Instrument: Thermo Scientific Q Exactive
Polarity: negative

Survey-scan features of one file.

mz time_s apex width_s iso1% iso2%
176.836 157 4.4e4 5 - -
248.973 157 3.9e4 25 - -
389.291 158 3.1e5 71 22 -
193.815 158 3.0e5 8 - -
140.994 158 1.6e5 15 19 42
172.842 158 1.4e5 6 - -
417.322 158 9.4e4 65 25 -
114.013 158 5.8e4 58 - -
189.861 158 5.6e4 6 - -
203.799 158 4.5e4 6 - -
314.946 158 4.1e4 26 - -
141.030 158 3.3e4 23 - -
331.919 158 3.3e4 6 - -
140.964 158 2.5e5 3 - -
218.001 158 5.4e4 4 - -
151.874 158 4.7e4 6 - -
112.015 158 4.1e4 30 - -
196.811 159 1.1e5 7 - -
270.798 159 6.1e4 8 - -
242.042 159 5.2e4 17 - -
210.842 159 4.9e4 10 - -
177.845 159 4.5e4 8 - -
179.842 159 4.3e4 10 - -
187.107 159 3.5e4 24 - -
312.908 159 3.2e4 2 - -
268.801 160 9.2e4 7 - -
139.998 160 7.9e4 13 - -
183.041 160 4.8e4 12 - -
128.045 160 4.0e4 28 - -
236.971 160 3.4e4 18 - -
232.975 160 3.3e4 20 - -
121.944 160 1.2e5 17 - -
234.976 160 6.7e4 31 - -
266.804 160 5.0e4 9 - -
142.023 160 3.1e4 4 - -
119.947 161 3.5e5 17 - -
140.963 161 2.8e5 6 - -
143.021 161 2.1e5 28 - -
91.031 161 1.3e5 4 - -
136.040 161 7.8e4 126 - -
110.036 161 4.9e4 142 - -
158.072 161 3.1e4 4 - -
157.037 161 1.8e5 11 - -
187.861 161 6.5e4 18 - -
203.023 161 6.2e4 25 - -
164.005 161 5.7e4 4 - -
253.217 161 4.0e4 27 - -
141.868 161 3.5e4 9 - -
303.233 163 9.6e4 61 - -
228.026 163 4.7e4 22 - -
189.858 163 4.1e4 17 - -
88.997 163 2.7e5 5 - -
80.965 163 5.2e4 11 - -
110.976 163 3.2e4 8 - -
162.042 164 5.2e4 9 - -
127.001 165 2.3e5 25 - -
199.134 165 5.8e4 129 - -
218.006 166 7.5e4 24 - -
155.010 166 6.7e4 7 - -
201.058 166 6.9e4 8 - -
113.989 166 3.7e4 27 - -
176.002 166 3.2e4 9 - -
141.070 167 2.9e5 17 - -
190.052 167 2.1e5 8 - -
115.021 167 2.1e5 11 - -
186.045 167 1.4e5 8 - -
189.056 167 4.8e4 8 - -
173.118 167 4.5e4 29 - -
133.031 167 2.2e5 10 - -
171.027 167 1.2e5 11 - -
177.038 167 5.6e4 12 - -
158.989 167 4.8e4 25 - -
171.947 167 3.6e4 13 - -
94.039 167 3.5e4 11 - -
165.038 168 1.1e5 18 - -
202.026 168 6.0e4 27 - -
114.025 168 4.7e4 9 - -
121.072 168 4.5e4 25 - -
118.031 169 4.3e4 11 - -
215.051 169 4.0e4 25 - -
219.077 169 1.0e5 17 - -
92.063 169 6.8e4 12 - -
127.997 169 4.7e4 25 - -
136.042 169 3.7e4 8 - -
246.981 170 6.2e4 11 - -
305.023 170 5.3e4 15 - -
83.050 170 4.3e4 7 - -
186.077 170 3.1e4 5 - -
223.020 170 3.2e5 22 - -
182.921 170 6.6e4 6 - -
132.035 170 6.1e4 11 - -
141.071 171 2.8e5 10 - -
143.991 171 8.5e4 12 - -
103.025 171 3.8e4 17 - -
138.988 172 1.6e5 19 - -
157.872 172 1.0e5 20 - -
300.106 172 7.5e4 11 - -
182.922 172 6.0e4 11 - -
164.042 172 4.8e4 20 - -
305.160 172 4.2e4 27 - -
155.108 172 4.0e4 28 - -
213.113 172 3.1e4 17 - -
155.874 173 3.0e5 21 - -
138.860 173 1.1e5 28 - -
157.871 173 7.2e4 21 - -
181.009 173 4.9e4 17 - -
219.101 173 4.5e4 11 - -
164.984 173 4.0e4 19 - -
299.006 173 4.0e4 17 - -
104.021 173 2.9e5 18 - -
160.935 173 9.5e4 16 - -
222.030 173 5.4e4 15 - -
204.970 173 4.7e4 10 - -
137.991 173 4.0e4 18 - -
144.992 173 4.0e4 31 - -
159.939 173 3.8e4 13 - -
246.075 174 2.6e5 12 11 -
121.031 174 1.4e5 23 - -
184.919 174 3.9e4 6 - -
221.800 174 3.3e4 11 - -
180.923 174 1.8e5 15 - -
218.207 174 1.0e5 7 - -
183.102 174 8.8e4 185 - -
328.078 174 3.3e4 9 - -
171.103 175 2.7e5 183 - -
151.026 175 2.3e5 7 - -
220.107 175 1.2e5 10 - -
174.992 175 8.7e4 24 - -
133.051 175 5.8e4 36 - -
301.166 175 5.6e4 11 - -
159.869 175 5.1e4 18 - -
283.972 175 4.0e4 7 - -
220.110 175 3.9e4 10 - -
437.214 175 3.6e4 9 - -
105.046 175 3.6e4 20 - -
78.919 175 3.2e4 17 - -
140.963 176 2.5e5 4 - -
136.862 176 1.7e5 31 - -
88.040 176 1.7e5 19 - -
102.020 176 1.0e5 35 - -
216.088 176 6.5e4 16 - -
120.987 176 5.0e4 76 - -
295.050 176 4.8e4 6 - -
331.176 176 3.9e4 17 - -
120.038 176 3.7e4 11 - -
233.030 176 3.3e4 11 - -
175.025 176 3.2e5 12 - -
181.966 176 1.1e5 6 - -
218.000 176 1.1e5 10 - -
253.031 176 1.0e5 22 - -
143.916 176 6.3e4 11 - -
83.050 176 4.4e4 10 - -
347.171 176 3.5e4 14 - -
254.015 177 2.9e5 21 - -
116.051 177 1.3e5 7 - -
162.056 177 1.1e5 14 - -
285.086 177 5.2e4 12 - -
84.022 177 3.6e4 26 - -
213.186 177 3.5e4 30 - -
299.150 177 3.1e4 12 - -
157.087 177 2.4e5 182 - -
322.069 177 8.8e4 7 - -
177.077 177 8.6e4 18 - -
322.077 177 8.1e4 8 - -
157.077 177 4.9e4 6 - -
303.029 177 3.4e4 10 - -
288.014 177 3.3e4 4 - -
124.052 178 3.2e5 3 - -
165.056 178 6.4e4 48 - -
418.000 178 6.3e4 10 - -
343.118 178 5.6e4 5 - -
165.068 178 4.9e4 11 - -
124.905 178 4.7e4 9 - -
275.150 178 4.4e4 13 - -
118.066 178 4.3e4 6 - -
216.041 178 4.1e4 2 - -
156.067 178 4.0e4 28 - -
191.092 178 3.5e4 21 - -
339.200 178 3.5e4 31 - -
139.020 178 3.4e4 30 - -
158.061 179 4.4e4 11 - -
91.031 179 4.2e4 3 - -
227.092 179 4.1e4 29 - -
93.046 179 2.2e5 9 - -
144.045 179 1.2e5 15 - -
268.997 179 4.6e4 5 - -
177.092 179 3.9e4 31 - -
112.988 179 3.8e4 3 - -
103.030 180 8.9e4 9 - -
83.001 180 5.2e4 3 - -
384.088 180 1.9e5 11 - -
199.097 180 1.8e5 184 - -
173.057 180 1.3e5 7 - -
131.084 180 7.0e4 11 - -
456.202 180 6.1e4 6 - -
229.992 180 4.5e4 6 - -
201.088 180 4.4e4 4 - -
273.000 180 4.4e4 12 - -
127.051 180 3.9e4 12 - -
180.033 180 3.6e4 11 - -
